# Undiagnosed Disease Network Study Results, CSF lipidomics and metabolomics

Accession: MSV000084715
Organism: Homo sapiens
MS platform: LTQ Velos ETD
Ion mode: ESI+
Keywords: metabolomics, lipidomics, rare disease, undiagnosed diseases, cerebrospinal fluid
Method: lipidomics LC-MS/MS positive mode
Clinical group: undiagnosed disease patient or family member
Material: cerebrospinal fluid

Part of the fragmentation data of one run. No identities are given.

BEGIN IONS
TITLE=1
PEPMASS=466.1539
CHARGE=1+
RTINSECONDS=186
297.1469 191
298.1047 999
449.0952 136
END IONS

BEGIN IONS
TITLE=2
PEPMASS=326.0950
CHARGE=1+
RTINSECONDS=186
225.8038 155
255.1770 179
265.2794 244
267.2460 269
280.3030 259
289.2591 139
290.7236 328
293.2682 142
294.2408 482
298.3148 176
307.2585 474
308.2134 999
309.1928 373
311.2412 862
END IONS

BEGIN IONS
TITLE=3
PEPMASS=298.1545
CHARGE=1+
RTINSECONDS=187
137.1047 163
150.0274 171
200.1232 137
208.0268 135
220.0442 133
221.1677 220
222.0458 206
238.1724 429
239.1627 217
255.3221 920
256.1314 206
266.2229 334
280.1010 999
281.1696 518
END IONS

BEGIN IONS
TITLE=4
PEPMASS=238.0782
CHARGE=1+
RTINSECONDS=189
104.0912 89
132.0027 999
132.9167 34
134.0702 54
169.1167 80
178.0493 252
180.0148 55
194.2485 45
195.1799 147
200.1217 411
206.1143 79
219.2177 62
220.2376 191
221.2716 39
END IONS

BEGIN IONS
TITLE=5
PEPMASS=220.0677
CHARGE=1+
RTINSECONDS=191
104.9244 267
120.0058 370
123.9771 225
125.0102 178
136.1796 302
149.1091 493
160.1916 482
163.8704 345
173.8170 361
177.0224 406
178.0838 232
192.0624 999
203.1591 587
205.0777 190
END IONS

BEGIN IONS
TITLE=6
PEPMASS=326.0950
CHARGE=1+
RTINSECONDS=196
157.1174 282
183.1140 168
262.0486 231
267.1705 235
268.2468 206
268.9659 199
284.2367 215
289.1627 178
290.1947 516
294.2141 395
307.2982 491
308.1685 999
309.0724 293
311.1808 347
END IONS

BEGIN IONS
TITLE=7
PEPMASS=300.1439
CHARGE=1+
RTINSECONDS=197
99.0457 609
164.8206 153
168.0760 202
172.1247 121
200.0025 151
212.1080 114
241.0557 999
255.2153 124
258.0939 283
264.1890 124
265.3173 119
268.1767 296
282.1586 581
282.9914 813
END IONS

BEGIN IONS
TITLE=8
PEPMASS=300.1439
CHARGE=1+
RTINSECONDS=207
86.1109 999
112.1288 83
114.9684 57
168.2035 175
169.1792 54
179.0773 50
210.1456 58
241.2408 107
254.2970 100
258.3149 119
262.0676 71
268.2176 173
282.2891 593
283.1955 533
END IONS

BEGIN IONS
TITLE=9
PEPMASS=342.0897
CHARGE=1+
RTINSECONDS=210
107.0996 441
169.0982 308
173.1776 367
187.1407 999
188.1932 635
205.1922 756
283.2806 530
306.2729 383
309.2600 395
310.2936 417
323.3184 754
324.3939 728
325.2289 378
328.2370 459
END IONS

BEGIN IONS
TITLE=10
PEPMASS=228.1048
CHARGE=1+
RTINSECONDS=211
175.0792 22
180.0576 999
193.2109 94
196.0233 782
210.1463 70
211.1559 121
END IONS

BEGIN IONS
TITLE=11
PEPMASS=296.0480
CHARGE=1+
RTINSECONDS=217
163.1968 53
166.1314 52
179.0847 102
207.1413 90
216.1865 57
237.1270 124
249.2624 239
260.2541 63
261.2995 71
263.1903 78
268.1306 77
277.2212 992
278.2191 999
279.2476 322
END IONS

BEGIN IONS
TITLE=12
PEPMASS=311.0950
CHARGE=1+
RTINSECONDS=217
285.0692 551
296.0487 999
END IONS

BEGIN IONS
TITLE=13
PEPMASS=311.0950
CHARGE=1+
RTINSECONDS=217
123.0335 100
137.0232 135
151.0470 119
165.0716 170
237.1334 175
251.1475 169
266.1887 181
275.1877 269
279.0188 168
285.0671 159
293.1040 999
294.1815 122
296.0247 556
296.9539 727
END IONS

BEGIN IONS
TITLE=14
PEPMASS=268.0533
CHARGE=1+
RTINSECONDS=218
156.1839 61
166.0611 105
174.2162 127
178.2205 59
194.1781 96
208.0599 136
209.1693 227
211.2090 82
212.1898 60
222.2094 70
236.2954 64
240.1265 143
250.2454 999
251.2112 417
END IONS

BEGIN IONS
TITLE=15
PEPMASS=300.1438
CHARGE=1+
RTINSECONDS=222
137.1342 187
151.9269 82
159.9864 114
171.1913 89
176.0917 106
212.0850 224
219.1865 113
240.8287 276
254.2216 146
258.1869 461
264.1846 170
268.2901 370
282.1891 753
283.2137 999
END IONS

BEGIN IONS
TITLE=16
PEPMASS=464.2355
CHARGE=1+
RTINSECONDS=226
142.9476 24
275.0079 142
276.0112 69
326.0955 999
344.1344 33
351.0390 87
352.0424 128
362.8126 24
407.1019 133
408.1048 540
464.2352 163
END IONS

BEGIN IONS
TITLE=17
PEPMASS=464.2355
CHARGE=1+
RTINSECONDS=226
326.0548 999
407.0451 115
408.0531 471
END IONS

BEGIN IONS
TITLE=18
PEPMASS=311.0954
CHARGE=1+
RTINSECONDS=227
142.9386 78
285.0692 548
295.0943 47
296.0486 999
296.1027 131
END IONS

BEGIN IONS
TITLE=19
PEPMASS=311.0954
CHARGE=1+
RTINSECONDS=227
123.0087 155
165.1407 77
195.1963 80
251.1751 237
252.0762 91
265.2110 92
266.1915 108
275.3090 130
279.1616 344
283.3031 66
293.0797 999
294.0974 154
296.0088 171
296.9646 68
END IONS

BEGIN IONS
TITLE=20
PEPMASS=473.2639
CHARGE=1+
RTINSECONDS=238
165.0636 115
283.1812 142
374.9503 280
399.1433 144
404.3394 139
411.0907 117
412.7852 194
413.7522 382
415.0090 619
417.1781 202
431.7979 430
439.2185 118
455.1602 999
464.0307 175
END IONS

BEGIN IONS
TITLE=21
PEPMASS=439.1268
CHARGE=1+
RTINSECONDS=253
178.9349 21
194.9336 432
283.0006 74
313.0321 999
382.9493 242
END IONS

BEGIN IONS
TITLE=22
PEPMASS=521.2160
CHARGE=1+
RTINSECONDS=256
264.2690 141
326.1693 174
392.1580 224
401.1917 295
403.1753 135
444.8596 167
448.7983 148
458.1821 177
460.6673 254
470.9503 204
478.3275 177
502.6539 242
503.4896 999
504.3624 727
END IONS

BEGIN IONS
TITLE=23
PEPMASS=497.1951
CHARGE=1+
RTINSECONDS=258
181.0260 204
195.0416 550
196.0449 284
197.0462 226
313.1195 155
314.1231 222
315.1251 181
369.1825 152
370.1855 360
371.1879 486
439.1287 95
440.1313 584
441.1330 999
497.1964 820
END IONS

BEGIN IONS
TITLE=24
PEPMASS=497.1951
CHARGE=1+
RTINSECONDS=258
194.9824 34
369.1224 27
370.1242 109
371.1185 77
439.1479 231
440.0820 999
441.0161 829
END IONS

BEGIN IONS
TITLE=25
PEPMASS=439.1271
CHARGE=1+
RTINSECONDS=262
164.9686 31
179.0243 20
194.9352 588
208.9957 24
283.0057 80
313.0266 999
382.9608 337
409.0537 21
END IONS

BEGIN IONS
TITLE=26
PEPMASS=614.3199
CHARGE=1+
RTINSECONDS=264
97.9828 57
127.0152 185
197.0573 151
199.8229 54
227.0679 999
241.0600 101
245.0936 201
303.9621 54
401.2086 856
464.5195 50
482.0594 58
523.5579 51
527.2167 307
576.9518 58
END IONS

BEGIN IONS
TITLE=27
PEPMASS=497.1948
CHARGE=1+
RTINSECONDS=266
181.0260 171
195.0416 609
196.0449 318
197.0461 248
313.1196 134
314.1232 209
315.1254 164
369.1823 151
370.1855 366
371.1880 481
439.1287 89
440.1315 571
441.1330 999
497.1964 805
END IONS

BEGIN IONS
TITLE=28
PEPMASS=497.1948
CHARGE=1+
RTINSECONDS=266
195.0525 39
369.2038 31
370.1912 94
371.2152 64
439.1605 215
440.1581 999
441.1023 857
END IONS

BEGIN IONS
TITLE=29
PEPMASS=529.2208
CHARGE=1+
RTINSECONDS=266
127.0155 764
129.0197 178
189.0311 198
197.0573 141
227.0680 714
228.0714 423
229.0726 467
241.0624 160
245.0938 334
246.0970 267
247.0990 230
401.2084 235
402.2119 190
403.2144 999
END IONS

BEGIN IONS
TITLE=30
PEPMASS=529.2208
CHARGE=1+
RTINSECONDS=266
126.9439 60
196.9883 26
227.0788 331
228.0772 191
229.0504 175
373.1611 36
401.2030 283
402.2224 392
403.1797 999
472.1125 27
473.1412 67
END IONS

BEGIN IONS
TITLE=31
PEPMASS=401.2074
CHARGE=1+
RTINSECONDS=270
188.9553 321
241.0321 29
245.0123 999
301.1622 60
345.1376 58
383.2705 26
END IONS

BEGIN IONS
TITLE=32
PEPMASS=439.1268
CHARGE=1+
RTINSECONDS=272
165.0079 41
179.0174 23
194.9834 999
259.1664 33
283.1070 45
313.1224 857
383.0417 442
409.1724 23
END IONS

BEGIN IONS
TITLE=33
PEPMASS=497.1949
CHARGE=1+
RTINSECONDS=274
181.0259 167
195.0414 599
196.0448 295
197.0460 241
313.1198 119
314.1229 185
315.1250 170
369.1822 146
370.1850 298
371.1878 445
439.1282 96
440.1310 517
441.1326 999
497.1960 810
END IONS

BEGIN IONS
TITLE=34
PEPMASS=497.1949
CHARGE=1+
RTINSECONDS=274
195.0437 40
369.2437 28
370.2157 85
371.2075 65
439.1681 172
440.1467 902
441.1199 999
END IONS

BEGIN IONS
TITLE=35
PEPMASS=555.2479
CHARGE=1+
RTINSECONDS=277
255.1013 34
429.2503 38
457.0534 31
495.1881 280
496.1234 999
497.1166 959
497.8421 32
537.2389 35
546.8378 29
END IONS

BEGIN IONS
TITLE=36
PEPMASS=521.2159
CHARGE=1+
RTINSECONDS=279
194.9709 125
282.3148 154
303.1623 780
347.1733 279
370.4239 156
409.0693 252
447.4334 255
450.2840 137
460.9989 477
485.2907 474
488.5968 146
502.5120 459
503.3727 999
504.2611 843
END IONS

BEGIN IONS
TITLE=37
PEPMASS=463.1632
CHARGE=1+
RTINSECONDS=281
189.0097 45
245.0360 38
252.9936 57
275.0256 252
350.9760 174
407.0480 999
END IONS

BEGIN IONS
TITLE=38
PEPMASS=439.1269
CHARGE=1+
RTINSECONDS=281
164.9557 52
194.9612 999
259.0607 29
313.0511 234
383.0130 336
END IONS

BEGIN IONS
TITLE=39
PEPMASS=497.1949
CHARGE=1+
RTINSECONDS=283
165.0311 113
195.0415 999
196.0448 516
197.0460 417
245.0933 64
246.0967 58
247.0992 47
370.1848 67
371.1885 93
385.0709 43
439.1277 51
440.1313 390
441.1328 918
497.1964 527
END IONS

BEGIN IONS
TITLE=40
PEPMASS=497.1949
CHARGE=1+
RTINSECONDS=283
194.9947 46
196.0688 29
439.1363 118
440.1068 618
441.0754 999
END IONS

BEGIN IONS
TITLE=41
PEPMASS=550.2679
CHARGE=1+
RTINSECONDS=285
246.1074 202
343.1751 149
345.1185 253
409.2747 242
463.3117 999
464.4767 451
465.9375 138
490.9753 256
491.9607 165
513.0746 265
518.6703 238
531.9291 527
532.7048 318
533.4235 274
END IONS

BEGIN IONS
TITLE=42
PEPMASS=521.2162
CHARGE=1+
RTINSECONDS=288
193.1380 509
303.2690 69
309.3500 168
321.1044 86
336.3495 415
367.2962 161
385.2976 218
431.1487 120
451.2145 124
465.4430 125
486.3788 340
502.3597 194
503.3674 182
504.2362 999
END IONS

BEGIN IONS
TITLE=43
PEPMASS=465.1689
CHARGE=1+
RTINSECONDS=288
147.1167 65
148.1201 56
163.0152 15
189.0312 26
245.0938 22
246.0970 26
275.0077 304
276.0110 161
277.0121 76
351.0392 17
352.0423 27
408.1048 58
409.1068 20
465.1697 999
END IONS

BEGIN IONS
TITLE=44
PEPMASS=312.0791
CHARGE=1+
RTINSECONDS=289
124.1491 185
149.1808 98
191.1660 198
207.1500 124
208.0322 89
253.2856 207
254.1671 138
269.2633 153
271.1765 216
276.2600 185
280.2678 108
293.3510 316
294.2050 999
295.2953 183
END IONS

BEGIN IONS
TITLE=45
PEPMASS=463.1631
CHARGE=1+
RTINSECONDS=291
189.0522 28
245.0604 25
253.1292 57
274.9469 253
350.9789 101
407.0538 999
408.0802 26
END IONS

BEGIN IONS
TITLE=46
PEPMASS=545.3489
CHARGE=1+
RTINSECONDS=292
305.1008 131
415.1221 138
423.3454 126
447.0793 319
455.1929 106
472.2855 89
481.2674 115
485.0254 999
487.1272 114
488.9320 95
500.2408 142
509.2367 207
527.1572 671
528.4979 219
END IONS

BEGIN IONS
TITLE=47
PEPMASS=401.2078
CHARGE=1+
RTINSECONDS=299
188.9935 341
241.0448 57
245.0386 999
301.1131 47
345.0779 51
END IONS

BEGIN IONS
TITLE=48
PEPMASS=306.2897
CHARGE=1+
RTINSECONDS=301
125.0491 49
207.2444 71
220.0128 397
238.1106 999
289.0548 422
END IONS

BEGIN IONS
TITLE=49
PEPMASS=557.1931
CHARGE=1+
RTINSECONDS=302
294.9573 23
371.1473 31
437.1370 26
458.7834 33
493.9926 36
497.2065 22
499.2603 29
501.0228 24
520.9960 25
525.2830 27
539.3273 999
540.3585 349
547.7476 27
548.6719 28
END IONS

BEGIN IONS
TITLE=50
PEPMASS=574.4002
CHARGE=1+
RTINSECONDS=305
424.9762 26
442.8977 26
476.9089 22
481.5149 33
483.4247 27
487.2283 70
489.0252 30
514.3236 24
515.2216 29
538.2606 25
556.1988 106
557.2709 116
565.3312 999
566.3369 32
END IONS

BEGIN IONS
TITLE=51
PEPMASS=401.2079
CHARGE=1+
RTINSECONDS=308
163.0560 26
188.9516 317
241.0544 47
245.0698 999
246.0457 31
301.2090 85
303.0078 24
343.2279 26
344.1294 51
345.0841 178
365.2889 25
373.4098 43
383.1880 124
384.1531 38
END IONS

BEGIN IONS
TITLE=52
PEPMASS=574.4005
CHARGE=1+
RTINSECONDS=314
487.2372 376
488.2309 129
489.2527 154
490.2176 90
511.2559 111
513.3080 109
515.0059 118
516.2758 201
517.2831 93
539.3531 118
556.2888 331
557.2055 999
564.8002 254
565.5596 517
END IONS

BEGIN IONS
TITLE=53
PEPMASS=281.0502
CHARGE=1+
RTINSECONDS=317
111.1300 81
149.0662 54
151.1371 51
165.1398 59
169.1185 50
175.1348 54
179.1586 94
207.1872 170
221.0791 88
235.1376 83
245.1368 585
249.2094 50
263.1218 999
264.0695 62
END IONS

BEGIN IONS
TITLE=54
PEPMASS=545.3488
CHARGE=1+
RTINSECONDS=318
327.2807 311
344.1755 459
397.1034 299
419.1881 366
431.9256 321
485.0993 999
486.2184 350
489.1336 315
505.7865 435
509.2108 601
513.2319 474
518.3501 304
527.4537 742
536.7973 425
END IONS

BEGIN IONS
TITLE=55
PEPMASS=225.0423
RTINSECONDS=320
99.0438 23
159.9108 27
165.2106 31
166.9581 55
187.8233 27
209.0284 999
211.0069 124
END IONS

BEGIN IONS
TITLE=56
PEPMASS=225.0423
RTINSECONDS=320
97.1066 23
109.0538 40
111.0933 24
123.0947 47
137.0049 64
151.0466 34
155.1749 21
165.0359 66
188.9865 34
207.1393 292
208.9324 999
210.9970 143
END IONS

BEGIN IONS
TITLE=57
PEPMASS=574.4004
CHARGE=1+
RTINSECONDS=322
184.0796 29
431.2674 32
477.0864 26
487.3228 101
488.2969 37
514.3571 54
515.0528 34
516.2776 27
517.1315 48
539.3535 31
556.5376 275
557.2785 999
565.3259 50
567.9166 30
END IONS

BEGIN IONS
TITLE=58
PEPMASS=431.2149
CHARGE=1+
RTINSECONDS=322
189.0310 269
245.0935 999
263.0464 30
301.1559 138
319.1089 218
375.1719 424
431.2183 37
END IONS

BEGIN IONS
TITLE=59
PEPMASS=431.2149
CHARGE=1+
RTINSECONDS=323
245.0926 260
301.1531 172
313.1839 36
375.1658 999
END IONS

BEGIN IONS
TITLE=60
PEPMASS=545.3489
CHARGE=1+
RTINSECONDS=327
328.1255 162
357.0285 196
381.2248 374
387.2694 168
397.6899 267
415.2314 209
457.2709 143
460.3841 224
482.1140 185
487.0945 225
503.9321 233
520.0051 145
525.2533 212
527.3436 999
END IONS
